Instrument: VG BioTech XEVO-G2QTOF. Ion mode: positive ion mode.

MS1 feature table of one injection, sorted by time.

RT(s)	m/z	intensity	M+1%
227	235.131	1.2e2	-
227	440.243	1.8e2	-
227	127.038	1.4e2	-
227	142.123	1.6e2	-
227	263.150	1.3e2	-
227	576.267	1.2e2	-
227	365.130	1.8e2	-
227	137.097	1.7e2	-
227	207.140	1.6e2	-
227	253.143	1.5e2	-
228	197.121	2.2e2	-
228	153.128	2.0e2	-
228	141.983	1.3e2	-
228	112.018	2.2e2	-
228	308.092	2.1e2	-
228	164.072	1.4e2	-
229	935.268	2.1e2	-
229	130.050	1.3e2	-
229	149.928	1.2e2	-
229	147.929	1.4e2	-
229	155.106	1.3e2	-
229	188.959	1.3e2	-
229	141.957	1.9e2	-
230	935.290	2.2e2	-
230	202.951	1.8e2	-
230	183.101	1.5e2	-
230	154.989	2.2e2	-
230	567.174	1.4e2	-
230	158.002	2.3e2	-
230	154.158	1.5e2	-
230	130.050	1.3e2	-
231	111.080	1.3e2	-
231	963.278	2.8e2	50
231	365.140	2.6e2	-
231	142.124	1.9e2	-
231	129.092	1.3e2	-
231	169.978	2.7e2	-
231	163.039	2.7e2	-
231	179.108	1.5e2	-
232	182.986	3.0e2	-
232	128.950	2.6e2	-
232	233.118	2.1e2	-
232	225.150	2.0e2	-
232	167.106	1.6e2	-
232	181.123	1.6e2	-
232	171.992	2.4e2	-
232	422.199	1.4e2	-
232	183.098	1.3e2	-
232	648.205	1.2e2	-
234	325.055	4.0e2	-
234	583.227	1.7e2	-
234	207.138	1.6e2	-
234	1221.331	3.9e2	-
234	1221.291	1.6e2	-
235	129.054	1.6e2	-
235	295.101	1.4e2	-
236	302.034	3.2e2	-
236	345.569	2.1e2	-
236	518.010	1.2e2	-
236	342.213	3.0e2	-
236	665.083	2.9e2	-
236	608.285	1.4e2	-
236	519.015	1.4e2	-
236	181.125	1.2e2	-
237	649.132	4.0e2	-
237	163.133	3.8e2	-
237	519.026	2.5e2	-
237	371.247	1.3e2	-
238	387.199	1.5e2	-
238	145.050	1.3e2	-
238	711.294	1.2e2	-
238	325.116	2.0e2	-
239	398.186	1.2e2	-
239	593.364	3.5e2	-
239	148.057	2.4e2	-
239	89.506	1.7e2	-
239	167.104	1.3e2	-
240	755.431	3.9e2	-
240	234.078	2.9e2	-
240	593.377	2.0e2	-
240	184.983	1.2e2	-
240	234.074	1.9e2	-
240	155.107	1.5e2	-
240	325.103	1.4e2	-
240	714.396	1.1e2	-
241	593.357	2.8e2	-
241	158.002	1.6e2	-
242	184.986	1.6e2	-
243	128.951	3.1e2	-
243	141.091	1.9e2	-
243	387.197	1.3e2	-
243	810.343	1.7e2	-
243	225.151	1.4e2	-
243	163.037	2.4e2	-
243	199.988	1.7e2	-
243	89.507	1.3e2	-
243	169.978	2.9e2	-
243	154.989	1.6e2	-
243	197.116	1.5e2	-
243	147.075	1.2e2	-
244	182.986	2.4e2	-
244	116.071	2.1e2	-
244	167.109	1.6e2	-
244	116.068	1.3e2	-
244	102.034	1.2e2	-
244	179.106	1.2e2	-
245	227.164	1.4e2	-
245	311.235	1.3e2	-
245	1242.246	1.2e2	-
246	433.117	2.9e2	-
246	209.156	2.6e2	-
246	591.390	2.1e2	-
246	304.050	2.1e2	-
246	753.333	1.9e2	44
246	337.569	1.6e2	-
246	112.021	1.5e2	-
246	434.275	1.2e2	-
246	130.050	2.0e2	-
246	503.256	1.4e2	-
247	317.062	2.6e2	-
247	611.177	2.4e2	-
247	251.129	1.8e2	-
247	648.085	1.6e2	-
247	207.136	1.5e2	-
248	611.150	1.5e2	-
248	112.017	2.2e2	-
248	182.982	1.6e2	-
248	133.101	1.5e2	-
249	197.114	1.3e2	-
251	502.022	2.0e2	-
251	615.148	1.2e2	-
252	1243.225	3.0e2	-
252	309.117	2.6e2	-
252	1190.303	2.4e2	-
252	85.028	1.5e2	-
252	651.074	1.2e2	-
252	649.087	2.9e2	-
252	1242.248	2.3e2	-
252	614.636	1.4e2	-
252	303.045	1.3e2	-
253	659.297	1.6e2	-
254	317.066	3.6e2	-
254	442.264	2.3e2	-
254	1243.270	1.3e2	-
254	202.953	1.3e2	-
254	145.047	1.2e2	-
255	414.232	3.3e2	-
255	758.444	2.7e2	-
255	757.451	2.5e2	-
255	111.984	1.1e2	-
255	595.386	3.9e2	-
255	186.960	1.9e2	-
255	405.133	1.7e2	-
255	142.121	1.5e2	-
255	391.142	1.4e2	-
256	148.059	1.6e2	-
256	696.289	1.3e2	-
256	109.101	2.6e2	-
256	112.017	2.3e2	-
256	155.106	1.2e2	-
257	127.039	1.5e2	-
257	441.310	1.4e2	-
257	373.144	1.3e2	-
257	622.302	1.2e2	-
257	197.117	3.0e2	-
257	255.156	2.6e2	-
257	167.069	1.4e2	-
257	167.072	2.8e2	-
257	373.139	1.9e2	-
258	757.432	3.9e2	-
258	371.197	2.1e2	-
258	186.957	3.1e2	-
260	112.021	2.0e2	-
260	149.933	1.9e2	-
260	130.966	3.7e2	-
260	202.955	1.4e2	-
260	89.505	1.2e2	-
260	841.346	2.2e2	-
260	325.119	1.5e2	-
260	113.963	1.4e2	-
260	186.954	2.3e2	-
260	611.157	1.9e2	-
260	130.049	1.4e2	-
260	171.996	1.2e2	-
260	163.039	2.3e2	-
261	371.214	2.3e2	-
261	139.077	1.3e2	-
261	158.003	1.7e2	-
261	142.125	1.5e2	-
261	171.147	1.4e2	-
261	610.301	2.4e2	-
261	171.992	2.2e2	-
261	210.155	1.6e2	-
261	963.298	1.2e2	-
261	550.202	1.2e2	-
262	192.150	3.5e2	-
262	169.089	3.2e2	-
262	611.168	1.8e2	-
262	469.260	1.6e2	-
262	163.036	1.6e2	-
262	757.447	1.6e2	-
262	149.134	1.2e2	-
263	151.076	1.6e2	-
263	964.280	1.2e2	-
263	626.295	1.2e2	-
263	576.266	1.6e2	-
263	147.928	1.4e2	-
264	102.033	1.9e2	-
264	450.125	1.2e2	-
264	450.109	2.4e2	-
264	154.990	1.9e2	-
264	211.170	1.4e2	-
264	308.091	1.4e2	-
264	963.288	1.4e2	-
264	409.146	1.4e2	-
265	473.276	1.3e2	-
265	159.963	1.3e2	-
265	182.986	2.3e2	-
265	184.989	1.7e2	-
265	153.129	1.5e2	-
265	199.986	1.4e2	-
265	193.155	1.2e2	-
265	202.951	1.4e2	-
265	435.163	1.9e2	-
265	179.104	1.3e2	-
265	595.159	3.6e2	-
265	375.234	2.4e2	-
265	267.159	1.4e2	-
265	213.183	1.3e2	-
265	195.997	1.2e2	-
266	141.091	3.7e2	-
266	595.171	2.7e2	-
266	113.965	1.6e2	-
266	197.118	1.6e2	-
266	469.152	2.1e2	-
266	233.113	1.2e2	-
266	142.120	2.1e2	-
266	371.214	2.1e2	-
266	155.105	1.6e2	-
266	181.126	1.3e2	-
266	933.264	2.8e2	-
266	130.052	1.5e2	-
266	89.508	1.4e2	-
266	130.966	3.5e2	-
266	171.991	1.6e2	-
266	550.224	1.3e2	-
266	151.111	1.2e2	-
267	251.128	3.7e2	-
267	371.206	3.7e2	-
267	195.141	1.3e2	-
267	141.094	2.0e2	-
267	143.108	1.5e2	-
267	210.161	1.3e2	-
267	211.162	1.3e2	-
267	141.088	1.4e2	-
267	110.020	4.0e2	-
267	128.951	3.4e2	-
267	184.985	2.5e2	-
267	211.135	1.7e2	-
267	130.969	1.6e2	-
267	142.119	1.2e2	-
268	567.243	2.2e2	-
268	153.125	1.8e2	-
268	933.284	1.5e2	-
268	358.096	1.3e2	-
268	934.273	1.2e2	-
268	188.955	1.2e2	-
268	169.979	2.7e2	-
268	163.038	2.1e2	-
268	308.092	1.6e2	-
268	426.156	2.5e2	-
268	416.256	2.0e2	-
268	251.135	1.7e2	-
268	149.046	3.2e2	-
268	851.295	2.6e2	-
268	154.990	1.9e2	-
268	142.122	1.8e2	-
268	102.033	1.7e2	-
268	287.052	1.1e2	-
269	434.201	1.6e2	-
269	567.220	1.6e2	-
269	711.260	1.4e2	-
269	209.149	3.7e2	-
269	149.042	2.7e2	-
269	416.272	1.6e2	-
269	195.062	1.3e2	-
269	469.253	1.2e2	-
271	137.095	2.1e2	-
271	590.275	2.1e2	-
271	141.090	2.1e2	-
271	158.002	1.5e2	-
271	251.122	2.0e2	-
271	181.122	1.6e2	-
271	119.085	3.4e2	-
271	594.308	3.4e2	-
271	592.284	3.3e2	50
271	186.954	2.0e2	-
272	269.134	1.4e2	-
272	810.336	1.9e2	-
272	595.178	1.6e2	-
272	109.099	1.2e2	-
272	287.053	1.2e2	-
273	374.227	2.6e2	-
273	592.294	3.8e2	-
273	405.130	3.3e2	22
273	381.137	2.0e2	-
274	308.087	1.8e2	-
274	434.194	1.6e2	-
274	163.109	1.4e2	-
274	594.296	1.3e2	-
274	153.126	2.5e2	-
274	212.176	1.6e2	-
274	778.370	1.6e2	-
274	549.205	1.5e2	-
274	191.104	1.2e2	-
274	205.120	1.2e2	-
274	167.069	2.9e2	-
274	569.237	1.7e2	-
274	567.228	1.6e2	-
275	583.215	2.8e2	-
275	443.311	1.3e2	-
275	167.072	2.0e2	-
275	163.041	1.5e2	-
275	584.227	1.4e2	-
275	142.119	1.3e2	-
275	549.214	3.0e2	-
275	191.144	2.7e2	-
275	169.979	2.1e2	-
275	257.046	1.2e2	-
275	154.987	1.2e2	-
276	624.298	3.6e2	-
276	404.184	3.2e2	-
276	169.083	3.2e2	-
276	287.140	1.9e2	-
276	130.961	1.6e2	-
277	186.957	2.4e2	-
277	272.641	1.8e2	-
277	185.080	1.4e2	-
277	550.215	1.2e2	-
277	547.197	1.8e2	-
277	158.000	1.2e2	-
277	251.134	1.2e2	-
278	277.633	3.5e2	30
278	404.194	2.2e2	36
278	451.246	1.7e2	-
278	182.986	1.8e2	-
280	308.092	2.4e2	-
280	175.150	1.8e2	-
281	649.219	2.4e2	-
281	253.145	2.2e2	-
281	803.328	2.1e2	67
281	608.282	3.6e2	-
281	851.294	1.9e2	-
281	325.110	3.8e2	-
281	592.300	3.3e2	-
281	186.956	2.0e2	-
281	590.264	2.0e2	-
281	591.272	1.4e2	-
281	435.157	3.4e2	-
281	743.447	2.3e2	-
281	171.100	2.2e2	-
281	130.049	1.6e2	-
281	130.971	1.5e2	-
281	98.983	1.2e2	-
282	407.259	2.6e2	-
282	533.228	2.6e2	-
282	441.302	2.4e2	-
282	903.495	1.4e2	-
282	441.293	3.0e2	-
282	202.950	2.2e2	-
282	139.984	1.4e2	-
282	580.412	1.1e2	-
282	719.339	2.4e2	-
282	184.986	2.0e2	-
282	225.149	1.2e2	-
282	163.037	2.0e2	-
282	649.209	1.6e2	-
282	423.291	1.5e2	-
282	342.153	2.6e2	-
282	569.246	1.4e2	-
282	199.985	1.3e2	-
282	327.227	1.2e2	-
283	567.243	1.7e2	-
283	742.471	1.4e2	-
283	181.121	1.4e2	-
283	794.347	1.2e2	-
283	365.138	3.3e2	-
283	435.248	2.9e2	-
283	125.095	2.5e2	-
283	567.218	2.1e2	-
283	143.071	2.1e2	-
283	182.983	1.6e2	-
283	308.087	1.3e2	-
283	190.957	1.2e2	-
283	267.176	1.2e2	-
283	169.124	1.1e2	-
283	453.263	2.5e2	-
283	186.953	2.2e2	-
283	154.988	1.5e2	-
283	211.136	1.4e2	-
